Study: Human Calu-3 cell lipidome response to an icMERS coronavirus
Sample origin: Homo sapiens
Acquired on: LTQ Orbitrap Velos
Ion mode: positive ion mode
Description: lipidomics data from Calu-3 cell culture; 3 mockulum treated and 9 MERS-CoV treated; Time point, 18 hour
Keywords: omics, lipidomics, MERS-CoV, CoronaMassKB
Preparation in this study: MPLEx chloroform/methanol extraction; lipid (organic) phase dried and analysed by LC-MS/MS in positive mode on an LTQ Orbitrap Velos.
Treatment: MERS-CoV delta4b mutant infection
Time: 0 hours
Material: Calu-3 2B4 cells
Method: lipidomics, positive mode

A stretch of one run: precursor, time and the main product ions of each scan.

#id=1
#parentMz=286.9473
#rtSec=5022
{104.928, 1000}
{135.075, 29}
{137.118, 30}
{155.077, 46}
{177.057, 104}
{183.159, 27}
{198.178, 46}
{203.122, 34}
{205.036, 70}
{213.148, 52}
{223.068, 27}
{227.158, 61}
{228.993, 170}
{241.273, 53}
{242.103, 26}
{243.197, 57}
{244.074, 41}
{245.090, 69}
{251.173, 83}
{268.242, 272}
{269.173, 296}
{277.858, 27}

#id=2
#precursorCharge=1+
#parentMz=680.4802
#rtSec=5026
{309.294, 77}
{339.354, 57}
{394.466, 66}
{435.274, 67}
{538.020, 62}
{567.475, 71}
{568.328, 100}
{589.794, 63}
{594.378, 76}
{595.440, 156}
{598.209, 176}
{606.508, 133}
{618.902, 119}
{620.392, 412}
{621.443, 99}
{622.572, 274}
{623.256, 132}
{624.582, 352}
{644.687, 120}
{661.853, 277}
{662.658, 1000}
{663.624, 466}

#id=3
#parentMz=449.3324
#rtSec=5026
{104.992, 281}
{149.023, 344}
{150.026, 324}
{179.027, 1000}
{187.021, 240}
{248.779, 203}
{257.276, 228}
{261.775, 239}
{281.335, 243}
{303.274, 234}
{314.159, 222}
{351.393, 229}
{367.189, 258}
{431.406, 217}
{431.428, 193}

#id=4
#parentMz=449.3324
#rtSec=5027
{141.069, 249}
{142.189, 250}
{179.090, 50}
{289.209, 90}
{290.210, 208}
{291.153, 206}
{307.110, 57}
{308.316, 83}
{309.212, 121}
{319.304, 60}
{361.447, 56}
{365.102, 49}
{367.142, 83}
{387.468, 55}
{388.716, 89}
{389.338, 260}
{391.287, 238}
{393.371, 55}
{407.397, 56}
{413.364, 116}
{431.413, 1000}
{432.281, 171}

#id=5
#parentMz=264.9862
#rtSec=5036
{104.992, 15}
{207.003, 20}
{221.993, 63}
{222.977, 1000}
{223.978, 332}
{224.979, 50}
{241.989, 24}
{247.167, 13}
{247.242, 15}
{247.972, 16}
{251.982, 15}
{264.987, 802}

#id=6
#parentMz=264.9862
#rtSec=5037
{97.039, 42}
{137.161, 35}
{151.086, 101}
{159.098, 35}
{167.058, 42}
{177.010, 94}
{179.096, 40}
{181.057, 104}
{204.165, 78}
{205.048, 145}
{206.119, 33}
{207.100, 74}
{219.191, 103}
{221.258, 59}
{222.118, 36}
{223.204, 105}
{229.217, 43}
{236.207, 52}
{237.176, 35}
{246.197, 237}
{247.231, 1000}
{248.211, 48}

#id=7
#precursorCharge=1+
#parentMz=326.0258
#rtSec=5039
{137.108, 73}
{181.065, 74}
{193.194, 131}
{208.999, 66}
{223.210, 62}
{237.242, 84}
{241.103, 90}
{251.207, 55}
{263.223, 96}
{265.175, 205}
{266.068, 968}
{267.180, 587}
{268.327, 114}
{269.046, 63}
{279.319, 57}
{281.001, 148}
{282.042, 70}
{284.297, 96}
{290.286, 167}
{307.309, 1000}
{308.369, 963}
{309.329, 326}

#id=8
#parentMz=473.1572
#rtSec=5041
{103.075, 95}
{104.992, 158}
{107.086, 35}
{116.968, 210}
{123.042, 36}
{181.083, 50}
{195.036, 1000}
{195.099, 42}
{211.092, 37}
{237.083, 206}
{253.141, 46}
{276.720, 38}
{296.943, 84}
{305.093, 168}
{319.111, 52}
{320.961, 38}
{323.964, 36}
{333.917, 35}
{351.983, 37}
{361.156, 655}
{401.411, 36}
{417.218, 729}

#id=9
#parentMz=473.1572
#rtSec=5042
{195.082, 80}
{237.037, 1000}
{283.170, 24}
{287.035, 38}
{289.020, 38}
{291.094, 37}
{311.313, 28}
{325.197, 24}
{361.204, 30}
{388.249, 37}
{391.105, 68}
{399.311, 26}
{401.339, 34}
{412.323, 29}
{413.254, 135}
{414.290, 34}
{415.240, 114}
{417.342, 874}
{429.315, 28}
{454.444, 119}
{455.424, 214}
{456.352, 91}

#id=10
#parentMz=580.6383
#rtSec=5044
{268.320, 66}
{296.335, 141}
{297.353, 47}
{335.224, 37}
{393.217, 37}
{449.406, 41}
{477.364, 36}
{495.077, 77}
{496.177, 51}
{498.311, 51}
{499.299, 59}
{519.451, 47}
{520.475, 208}
{521.415, 143}
{522.553, 95}
{523.290, 36}
{535.655, 42}
{544.578, 56}
{545.623, 47}
{562.666, 1000}
{563.626, 694}
{571.497, 43}

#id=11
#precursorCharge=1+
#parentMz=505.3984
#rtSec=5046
{319.243, 44}
{387.096, 65}
{399.264, 50}
{417.326, 52}
{420.949, 44}
{423.135, 124}
{429.386, 40}
{431.250, 40}
{443.497, 74}
{445.381, 283}
{446.544, 66}
{447.407, 194}
{449.526, 39}
{461.463, 50}
{463.193, 96}
{469.456, 62}
{486.451, 133}
{487.438, 1000}
{488.388, 136}
{489.150, 39}
{496.793, 242}
{497.461, 76}

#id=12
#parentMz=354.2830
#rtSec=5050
{102.993, 1000}
{175.009, 386}
{180.038, 10}
{236.167, 13}
{249.232, 14}
{266.275, 10}
{267.044, 17}
{269.115, 15}
{272.067, 13}
{294.285, 35}
{295.113, 28}
{296.165, 27}
{297.174, 20}
{310.388, 25}
{318.377, 25}
{319.362, 19}
{326.252, 21}
{335.659, 18}
{336.292, 160}
{337.275, 203}

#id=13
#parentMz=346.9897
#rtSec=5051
{104.992, 1000}
{123.080, 174}
{129.084, 133}
{132.976, 124}
{161.019, 211}
{171.002, 138}
{184.986, 202}
{190.900, 105}
{219.843, 116}
{286.985, 121}
{287.231, 144}
{336.116, 113}
{341.979, 108}

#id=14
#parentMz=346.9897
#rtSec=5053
{135.068, 84}
{163.176, 77}
{187.003, 218}
{214.023, 96}
{219.214, 122}
{235.212, 72}
{259.218, 138}
{264.922, 188}
{287.234, 546}
{289.108, 344}
{291.274, 110}
{301.321, 99}
{303.168, 139}
{304.168, 145}
{305.210, 265}
{306.105, 77}
{309.176, 112}
{310.093, 75}
{311.240, 193}
{328.358, 275}
{329.250, 1000}
{330.371, 121}

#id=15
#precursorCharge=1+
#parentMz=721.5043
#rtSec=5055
{184.015, 607}
{483.543, 120}
{485.472, 94}
{492.553, 108}
{539.543, 110}
{551.393, 96}
{597.453, 213}
{636.449, 157}
{637.301, 110}
{639.254, 256}
{647.648, 148}
{660.776, 307}
{661.571, 670}
{663.550, 205}
{675.711, 94}
{677.773, 201}
{679.012, 90}
{685.140, 122}
{685.939, 155}
{702.755, 666}
{703.667, 1000}
{704.703, 256}

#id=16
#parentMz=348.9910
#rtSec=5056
{123.007, 55}
{151.059, 66}
{186.971, 87}
{209.004, 64}
{261.269, 97}
{264.211, 66}
{266.925, 139}
{275.285, 64}
{284.869, 101}
{287.269, 122}
{288.231, 55}
{289.172, 408}
{291.203, 229}
{293.137, 69}
{305.177, 102}
{306.358, 50}
{307.204, 166}
{313.333, 72}
{321.266, 69}
{330.274, 235}
{331.221, 1000}
{332.349, 165}

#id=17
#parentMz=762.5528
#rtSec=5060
{184.046, 437}
{185.151, 102}
{378.390, 42}
{505.169, 31}
{506.299, 32}
{548.538, 28}
{574.941, 39}
{577.725, 30}
{607.511, 131}
{619.526, 34}
{663.583, 1000}
{677.428, 42}
{680.598, 29}
{701.151, 28}
{702.026, 36}
{702.900, 118}
{704.055, 60}
{704.898, 83}
{719.846, 36}
{727.733, 35}
{744.719, 279}
{745.710, 142}

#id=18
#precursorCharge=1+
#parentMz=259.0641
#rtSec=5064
{114.937, 31}
{133.123, 66}
{135.008, 42}
{156.934, 393}
{159.072, 77}
{161.039, 88}
{171.117, 43}
{175.087, 67}
{177.115, 184}
{181.217, 32}
{182.161, 34}
{198.199, 125}
{199.111, 148}
{201.230, 53}
{213.224, 97}
{215.241, 104}
{216.995, 1000}
{222.152, 71}
{223.114, 87}
{240.213, 264}
{241.125, 630}
{242.116, 269}

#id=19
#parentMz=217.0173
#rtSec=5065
{111.062, 52}
{114.090, 66}
{115.097, 76}
{123.053, 23}
{128.986, 52}
{132.956, 38}
{135.007, 26}
{137.126, 23}
{147.032, 25}
{155.086, 171}
{157.081, 1000}
{157.981, 141}
{160.090, 25}
{173.068, 387}
{174.048, 69}
{175.039, 244}
{175.942, 78}
{181.073, 36}
{189.169, 37}
{199.041, 421}
{200.140, 44}
{202.070, 29}

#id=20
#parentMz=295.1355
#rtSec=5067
{123.089, 53}
{137.159, 40}
{149.088, 50}
{159.116, 49}
{165.148, 43}
{177.086, 56}
{178.983, 105}
{189.199, 40}
{207.186, 74}
{211.128, 64}
{221.005, 48}
{235.071, 179}
{236.137, 63}
{237.064, 453}
{238.168, 38}
{239.246, 49}
{249.246, 65}
{253.168, 62}
{259.280, 99}
{276.152, 93}
{277.214, 1000}
{278.252, 130}

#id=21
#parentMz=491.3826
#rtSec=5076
{255.298, 55}
{331.677, 59}
{351.266, 43}
{365.360, 46}
{377.407, 49}
{392.388, 55}
{406.366, 51}
{409.065, 250}
{417.396, 55}
{429.473, 96}
{431.382, 442}
{433.296, 296}
{434.461, 72}
{435.379, 60}
{445.503, 63}
{447.467, 130}
{455.500, 87}
{472.720, 154}
{473.481, 1000}
{474.563, 327}
{482.333, 55}
{483.118, 57}

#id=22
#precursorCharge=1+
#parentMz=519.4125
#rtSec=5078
{311.238, 59}
{361.014, 62}
{387.353, 62}
{403.252, 69}
{417.457, 40}
{419.415, 40}
{431.307, 40}
{434.163, 60}
{437.173, 132}
{443.430, 60}
{445.255, 65}
{447.385, 46}
{459.263, 334}
{460.241, 88}
{461.278, 233}
{473.432, 59}
{475.433, 85}
{477.583, 76}
{483.506, 95}
{491.472, 67}
{501.427, 1000}
{502.468, 104}

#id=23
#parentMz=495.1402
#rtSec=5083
{217.017, 16}
{259.065, 1000}
{327.078, 18}
{383.140, 136}
{413.338, 12}
{439.203, 434}

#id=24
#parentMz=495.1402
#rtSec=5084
{259.066, 1000}
{267.039, 11}
{293.195, 13}
{307.243, 15}
{335.383, 13}
{383.239, 40}
{410.213, 19}
{413.302, 67}
{421.299, 14}
{432.403, 11}
{434.360, 33}
{435.335, 112}
{436.433, 17}
{437.282, 36}
{439.274, 809}
{451.390, 17}
{452.551, 11}
{453.348, 26}
{459.540, 19}
{476.675, 87}
{477.490, 169}
{478.451, 32}

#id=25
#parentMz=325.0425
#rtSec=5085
{137.107, 45}
{139.085, 37}
{181.040, 125}
{191.092, 44}
{193.131, 89}
{235.223, 37}
{237.186, 96}
{239.056, 43}
{243.173, 54}
{247.256, 70}
{251.162, 88}
{263.295, 75}
{264.329, 182}
{265.105, 580}
{266.162, 180}
{267.219, 192}
{279.275, 106}
{281.351, 57}
{283.303, 135}
{293.259, 50}
{306.363, 309}
{307.297, 1000}

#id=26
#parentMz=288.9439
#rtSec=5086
{104.992, 1000}
{106.086, 338}
{107.090, 14}
{116.909, 14}
{144.941, 14}
{172.972, 139}
{174.914, 93}
{206.954, 33}
{227.200, 144}
{228.205, 17}
{229.034, 45}
{270.242, 18}
{271.132, 16}
{271.167, 14}

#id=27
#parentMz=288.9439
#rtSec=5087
{88.084, 321}
{104.983, 812}
{106.006, 1000}
{107.085, 53}
{159.009, 43}
{181.192, 76}
{197.099, 49}
{201.069, 70}
{203.190, 48}
{207.177, 135}
{227.165, 457}
{228.094, 108}
{229.129, 323}
{230.907, 128}
{233.095, 40}
{245.128, 82}
{246.174, 102}
{246.962, 63}
{261.115, 49}
{270.248, 137}
{271.192, 437}
{272.079, 135}

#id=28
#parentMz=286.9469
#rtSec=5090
{104.928, 1000}
{123.135, 26}
{159.206, 35}
{171.025, 33}
{177.115, 29}
{184.090, 31}
{185.032, 23}
{187.175, 40}
{188.068, 29}
{204.928, 113}
{225.016, 22}
{226.192, 55}
{227.116, 79}
{228.168, 47}
{228.932, 81}
{240.181, 24}
{245.259, 37}
{250.177, 25}
{256.268, 22}
{268.247, 92}
{269.223, 233}
{270.232, 50}

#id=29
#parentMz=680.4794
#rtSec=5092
{309.304, 118}
{537.644, 99}
{565.334, 96}
{567.464, 105}
{591.850, 108}
{593.219, 92}
{595.370, 328}
{596.158, 105}
{598.475, 99}
{603.553, 89}
{619.877, 122}
{620.649, 288}
{621.378, 158}
{622.384, 345}
{623.483, 228}
{624.489, 272}
{636.028, 100}
{644.757, 163}
{645.717, 186}
{662.050, 261}
{662.660, 1000}
{663.600, 655}

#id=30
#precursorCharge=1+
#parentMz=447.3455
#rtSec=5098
{83.081, 31}
{85.074, 286}
{98.999, 257}
{141.035, 902}
{148.955, 133}
{167.004, 29}
{289.097, 1000}
{307.174, 461}
{387.244, 22}
{389.206, 16}
{428.524, 17}
{429.365, 79}
{430.478, 20}

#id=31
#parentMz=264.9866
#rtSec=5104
{95.085, 10}
{104.992, 12}
{109.101, 11}
{207.003, 19}
{221.992, 65}
{222.977, 1000}
{223.978, 343}
{224.979, 54}
{241.987, 30}
{247.167, 10}
{247.242, 17}
{247.972, 21}
{251.983, 11}
{264.987, 788}

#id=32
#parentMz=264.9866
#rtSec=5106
{105.068, 69}
{123.075, 47}
{135.051, 65}
{137.082, 55}
{162.070, 52}
{165.146, 52}
{177.180, 102}
{181.080, 100}
{189.002, 71}
{193.233, 44}
{204.190, 48}
{205.079, 327}
{206.164, 74}
{207.174, 205}
{209.217, 73}
{219.162, 59}
{222.251, 44}
{223.163, 144}
{237.181, 47}
{246.280, 150}
{247.236, 1000}
{248.114, 105}

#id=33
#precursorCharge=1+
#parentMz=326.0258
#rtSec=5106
{98.984, 183}
{104.992, 22}
{133.086, 19}
{137.058, 18}
{141.996, 18}
{153.070, 34}
{163.035, 40}
{174.992, 36}
{183.023, 23}
{197.079, 23}
{216.989, 48}
{223.995, 203}
{224.979, 504}
{229.101, 19}
{233.036, 70}
{245.149, 20}
{249.974, 106}
{251.048, 31}
{266.006, 168}
{266.987, 1000}
{267.012, 142}
{267.993, 50}

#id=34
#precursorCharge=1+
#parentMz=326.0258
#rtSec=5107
{133.036, 58}
{136.917, 74}
{165.103, 51}
{175.051, 102}
{177.065, 53}
{182.996, 65}
{197.059, 196}
{221.132, 54}
{245.062, 161}
{250.957, 567}
{253.072, 140}
{266.283, 120}
{267.012, 1000}
{267.987, 80}
{269.044, 184}
{281.273, 86}
{285.164, 106}
{291.254, 108}
{308.371, 214}
{309.279, 362}
{310.227, 90}
{318.158, 83}

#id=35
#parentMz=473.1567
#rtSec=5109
{103.075, 103}
{104.992, 176}
{116.967, 87}
{141.926, 33}
{184.984, 39}
{195.036, 829}
{195.099, 43}
{197.078, 43}
{235.757, 38}
{237.083, 508}
{284.147, 33}
{293.699, 36}
{296.943, 66}
{314.857, 41}
{334.093, 34}
{361.157, 413}
{385.225, 32}
{399.208, 40}
{413.709, 29}
{417.219, 1000}
{428.910, 35}
{454.372, 34}

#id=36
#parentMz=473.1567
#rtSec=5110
{195.024, 135}
{237.014, 947}
{287.079, 30}
{288.986, 47}
{325.176, 31}
{331.255, 48}
{356.283, 34}
{361.209, 29}
{387.191, 31}
{388.099, 53}
{391.068, 61}
{399.240, 36}
{410.492, 30}
{412.682, 31}
{413.318, 177}
{414.285, 29}
{415.158, 107}
{417.220, 1000}
{427.384, 31}
{454.414, 89}
{455.446, 330}
{456.345, 90}

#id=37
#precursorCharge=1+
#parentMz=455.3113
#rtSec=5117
{237.190, 94}
{239.173, 76}
{267.221, 110}
{269.192, 120}
{281.290, 100}
{283.202, 102}
{307.303, 119}
{309.305, 96}
{315.254, 198}
{325.212, 242}
{329.171, 312}
{359.156, 164}
{367.309, 200}
{370.121, 171}
{371.158, 200}
{373.094, 584}
{381.231, 86}
{395.192, 635}
{397.102, 445}
{420.368, 88}
{437.486, 1000}
{438.515, 248}

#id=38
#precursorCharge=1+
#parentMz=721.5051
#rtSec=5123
{184.127, 443}
{397.372, 170}
{463.712, 137}
{469.454, 98}
{484.667, 116}
{533.377, 179}
{537.616, 116}
{547.565, 125}
{575.706, 120}
{597.637, 182}
{636.300, 248}
{637.476, 192}
{639.593, 258}
{659.609, 123}
{660.715, 140}
{661.638, 518}
{662.811, 125}
{663.627, 332}
{692.444, 114}
{702.725, 431}
{703.732, 1000}
{704.715, 438}

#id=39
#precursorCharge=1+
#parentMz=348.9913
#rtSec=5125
{135.090, 54}
{163.178, 52}
{179.064, 71}
{187.007, 52}
{195.166, 56}
{209.096, 92}
{221.145, 57}
{261.166, 114}
{267.077, 257}
{289.240, 282}
{291.194, 361}
{305.232, 53}
{306.974, 120}
{313.376, 103}
{315.321, 57}
{320.324, 85}
{321.330, 90}
{330.311, 179}
{331.262, 1000}
{332.292, 171}
{340.159, 196}
{340.759, 67}

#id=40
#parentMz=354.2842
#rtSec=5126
{102.985, 1000}
{137.008, 14}
{154.047, 11}
{175.041, 516}
{209.023, 13}
{267.195, 11}
{269.202, 12}
{272.070, 26}
{278.149, 10}
{281.125, 15}
{294.212, 72}
{295.158, 16}
{296.170, 25}
{308.368, 13}
{310.154, 19}
{312.013, 13}
{319.230, 18}
{320.310, 12}
{335.367, 26}
{336.250, 217}
{337.296, 269}

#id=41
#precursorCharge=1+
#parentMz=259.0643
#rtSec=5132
{150.044, 48}
{156.943, 515}
{159.111, 75}
{161.155, 109}
{171.129, 131}
{177.117, 100}
{198.159, 110}
{199.088, 252}
{200.217, 89}
{203.260, 100}
{213.259, 88}
{215.137, 127}
{216.127, 105}
{216.963, 1000}
{223.188, 70}
{227.044, 55}
{229.006, 84}
{230.253, 76}
{231.185, 71}
{240.267, 93}
{241.163, 662}
{242.126, 234}

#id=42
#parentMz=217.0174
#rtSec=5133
{59.046, 96}
{111.013, 46}
{114.085, 54}
{115.042, 117}
{121.107, 30}
{129.027, 32}
{135.039, 36}
{147.187, 28}
{155.058, 376}
{156.110, 84}
{157.124, 1000}
{158.011, 134}
{159.118, 82}
{161.144, 61}
{173.034, 396}
{174.113, 61}
{175.119, 105}
{176.025, 103}
{181.085, 44}
{189.195, 93}
{198.125, 103}
{199.146, 302}

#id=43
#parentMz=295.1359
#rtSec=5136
{109.116, 45}
{111.022, 82}
{122.942, 133}
{125.094, 50}
{137.117, 71}
{167.087, 45}
{177.155, 49}
{179.136, 154}
{181.121, 45}
{193.122, 63}
{207.116, 99}
{221.150, 61}
{233.282, 62}
{235.144, 286}
{236.297, 77}
{237.136, 539}
{252.161, 63}
{253.184, 103}
{259.200, 162}
{276.269, 181}
{277.313, 1000}
{278.200, 174}

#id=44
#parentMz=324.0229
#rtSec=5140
{138.001, 20}
{179.027, 30}
{222.977, 200}
{239.000, 69}
{264.003, 427}
{264.987, 1000}
{265.086, 18}
{306.169, 18}

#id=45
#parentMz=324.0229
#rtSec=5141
{123.038, 73}
{137.073, 74}
{178.989, 177}
{179.993, 119}
{181.132, 111}
{209.083, 94}
{235.222, 121}
{239.110, 159}
{242.124, 70}
{249.221, 84}
{261.125, 74}
{263.243, 126}
{264.143, 372}
{265.124, 280}
{266.210, 132}
{278.274, 66}
{281.200, 92}
{282.173, 125}
{289.294, 75}
{305.250, 885}
{306.205, 1000}
{307.239, 411}

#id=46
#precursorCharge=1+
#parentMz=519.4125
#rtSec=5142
{181.049, 43}
{336.979, 42}
{361.375, 68}
{387.310, 45}
{389.247, 42}
{401.172, 71}
{434.137, 85}
{435.136, 56}
{437.177, 134}
{445.383, 130}
{447.382, 43}
{457.472, 82}
{458.728, 67}
{459.329, 406}
{460.247, 49}
{461.362, 255}
{475.395, 109}
{483.448, 122}
{490.128, 46}
{501.440, 1000}
{502.262, 193}
{510.296, 94}

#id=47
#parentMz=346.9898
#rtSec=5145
{186.968, 172}
{193.112, 88}
{235.170, 109}
{251.157, 89}
{261.889, 184}
{263.153, 75}
{264.907, 287}
{283.222, 83}
{286.245, 156}
{287.126, 477}
{289.106, 203}
{290.097, 101}
{301.221, 81}
{303.312, 162}
{305.010, 186}
{305.959, 99}
{311.259, 161}
{319.200, 79}
{328.339, 165}
{329.272, 1000}
{330.205, 184}
{332.295, 81}

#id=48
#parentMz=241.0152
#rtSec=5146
{81.083, 14}
{85.062, 38}
{95.116, 39}
{123.085, 33}
{125.056, 36}
{137.038, 25}
{139.062, 17}
{165.163, 24}
{167.121, 20}
{169.170, 20}
{177.149, 17}
{179.163, 31}
{181.013, 1000}
{181.969, 543}
{183.123, 63}
{198.174, 64}
{198.993, 84}
{199.767, 15}
{205.209, 169}
{209.182, 25}
{223.171, 616}
{224.132, 33}

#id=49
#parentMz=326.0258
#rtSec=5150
{181.024, 12}
{222.993, 22}
{223.978, 45}
{224.979, 198}
{248.975, 16}
{265.005, 34}
{266.006, 441}
{266.989, 1000}
{267.116, 10}

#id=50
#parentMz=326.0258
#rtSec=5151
{85.973, 71}
{181.054, 75}
{183.105, 106}
{193.153, 170}
{196.060, 82}
{233.233, 123}
{237.253, 67}
{238.172, 97}
{244.151, 68}
{252.190, 71}
{263.314, 126}
{266.006, 1000}
{267.012, 339}
{281.230, 113}
{283.225, 99}
{284.169, 121}
{289.323, 96}
{290.249, 100}
{298.308, 115}
{307.254, 835}
{308.248, 717}
{309.272, 363}

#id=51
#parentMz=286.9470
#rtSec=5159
{104.886, 1000}
{133.059, 47}
{155.119, 25}
{175.066, 23}
{177.047, 23}
{185.117, 43}
{203.124, 21}
{204.975, 131}
{207.154, 30}
{211.012, 21}
{212.200, 21}
{213.100, 28}
{226.221, 125}
{227.122, 185}
{228.121, 35}
{228.970, 125}
{244.153, 118}
{245.076, 66}
{251.175, 25}
{268.155, 154}
{269.245, 363}
{270.255, 67}

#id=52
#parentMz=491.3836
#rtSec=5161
{179.080, 55}
{255.128, 59}
{279.275, 42}
{327.099, 35}
{361.387, 46}
{403.435, 113}
{406.696, 39}
{409.187, 246}
{417.406, 103}
{425.407, 39}
{431.328, 337}
{432.383, 37}
{433.315, 209}
{435.434, 77}
{445.470, 62}
{447.477, 108}
{449.358, 60}
{455.303, 49}
{456.400, 79}
{473.438, 1000}
{474.366, 197}
{482.795, 61}

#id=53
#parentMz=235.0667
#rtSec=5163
{108.926, 30}
{114.952, 90}
{116.968, 42}
{121.101, 12}
{130.984, 27}
{132.963, 256}
{137.096, 10}
{156.999, 222}
{175.010, 39}
{175.030, 11}
{175.114, 14}
{177.092, 13}
{179.107, 64}
{188.144, 24}
{189.163, 13}
{193.021, 1000}
{193.123, 13}
{216.138, 22}
{217.134, 11}
{217.158, 17}
{217.195, 28}
{235.069, 69}

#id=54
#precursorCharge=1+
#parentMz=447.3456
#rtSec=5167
{83.070, 31}
{85.018, 274}
{99.036, 246}
{141.030, 849}
{148.877, 128}
{167.025, 23}
{287.192, 20}
{289.052, 1000}
{307.165, 453}
{387.212, 29}
{389.224, 16}
{403.411, 13}
{411.343, 13}
{428.348, 21}
{429.394, 69}
{430.254, 16}
{431.198, 26}

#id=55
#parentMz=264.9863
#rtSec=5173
{104.992, 14}
{181.024, 11}
{207.004, 19}
{221.992, 65}
{222.977, 1000}
{223.978, 380}
{224.979, 57}
{241.987, 27}
{246.148, 10}
{247.167, 13}
{247.243, 14}
{247.971, 15}
{251.983, 15}
{264.987, 802}

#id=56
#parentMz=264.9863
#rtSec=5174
{109.004, 42}
{123.080, 62}
{137.056, 58}
{161.072, 58}
{163.106, 50}
{165.038, 47}
{177.176, 53}
{181.067, 70}
{191.076, 73}
{193.131, 52}
{194.125, 56}
{204.107, 71}
{205.054, 196}
{207.064, 109}
{208.190, 42}
{219.190, 84}
{223.121, 106}
{229.222, 105}
{237.213, 57}
{246.196, 172}
{247.141, 1000}
{248.222, 102}

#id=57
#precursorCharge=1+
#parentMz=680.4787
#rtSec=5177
{478.521, 91}
{510.527, 86}
{537.533, 106}
{548.713, 83}
{594.529, 82}
{595.527, 192}
{596.387, 128}
{598.387, 209}
{599.362, 168}
{603.388, 100}
{608.758, 83}
{618.610, 100}
{619.917, 100}
{620.664, 485}
{621.939, 120}
{622.751, 394}
{623.674, 107}
{624.481, 366}
{637.521, 97}
{661.905, 102}
{662.582, 1000}
{663.486, 510}

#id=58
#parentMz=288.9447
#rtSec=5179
{91.054, 28}
{95.084, 35}
{104.992, 1000}
{106.086, 736}
{114.953, 22}
{116.909, 136}
{132.905, 47}
{137.096, 30}
{144.939, 29}
{172.972, 158}
{173.973, 29}
{174.914, 303}
{174.946, 71}
{184.152, 25}
{223.973, 22}
{227.201, 418}
{228.205, 52}
{235.169, 22}
{243.172, 27}
{266.200, 21}
{270.244, 39}
{274.094, 27}

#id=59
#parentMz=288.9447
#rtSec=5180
{88.108, 239}
{104.951, 587}
{106.057, 1000}
{107.144, 33}
{135.153, 37}
{147.161, 63}
{193.169, 35}
{201.188, 40}
{207.106, 112}
{217.213, 42}
{227.197, 309}
{228.226, 122}
{229.126, 321}
{231.091, 122}
{244.044, 36}
{245.146, 155}
{247.210, 147}
{253.313, 44}
{261.000, 85}
{270.293, 187}
{271.252, 581}
{272.160, 92}

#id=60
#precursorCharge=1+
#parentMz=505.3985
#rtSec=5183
{319.356, 37}
{370.338, 32}
{416.346, 31}
{417.410, 82}
{420.346, 53}
{421.205, 38}
{423.109, 94}
{431.248, 78}
{443.428, 36}
{444.754, 70}
{445.355, 307}
{446.234, 36}
{447.264, 193}
{459.454, 88}
{461.459, 92}
{462.521, 42}
{469.493, 76}
{486.484, 101}
{487.502, 1000}
{488.504, 190}
{496.840, 255}
{497.487, 73}

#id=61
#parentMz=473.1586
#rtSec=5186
{90.912, 25}
{103.075, 79}
{104.992, 140}
{109.100, 34}
{116.968, 84}
{156.137, 40}
{184.986, 32}
{195.036, 783}
{223.222, 29}
{230.872, 30}
{237.083, 527}
{239.123, 34}
{255.119, 42}
{268.148, 28}
{296.942, 69}
{320.970, 47}
{354.400, 32}
{361.157, 349}
{385.225, 34}
{391.220, 35}
{399.204, 39}
{417.219, 1000}

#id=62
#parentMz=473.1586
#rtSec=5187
{103.081, 27}
{195.043, 134}
{237.076, 1000}
{259.137, 24}
{290.997, 62}
{331.218, 27}
{361.382, 29}
{367.047, 25}
{385.394, 26}
{388.191, 51}
{391.179, 125}
{411.344, 27}
{412.447, 34}
{413.163, 150}
{414.244, 37}
{415.286, 141}
{417.245, 982}
{427.513, 27}
{437.466, 32}
{454.460, 101}
{455.431, 308}
{456.385, 94}

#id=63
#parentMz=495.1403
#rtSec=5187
{95.085, 13}
{104.992, 11}
{109.102, 14}
{217.018, 21}
{259.065, 1000}
{327.078, 94}
{383.141, 359}
{435.234, 12}
{439.203, 566}
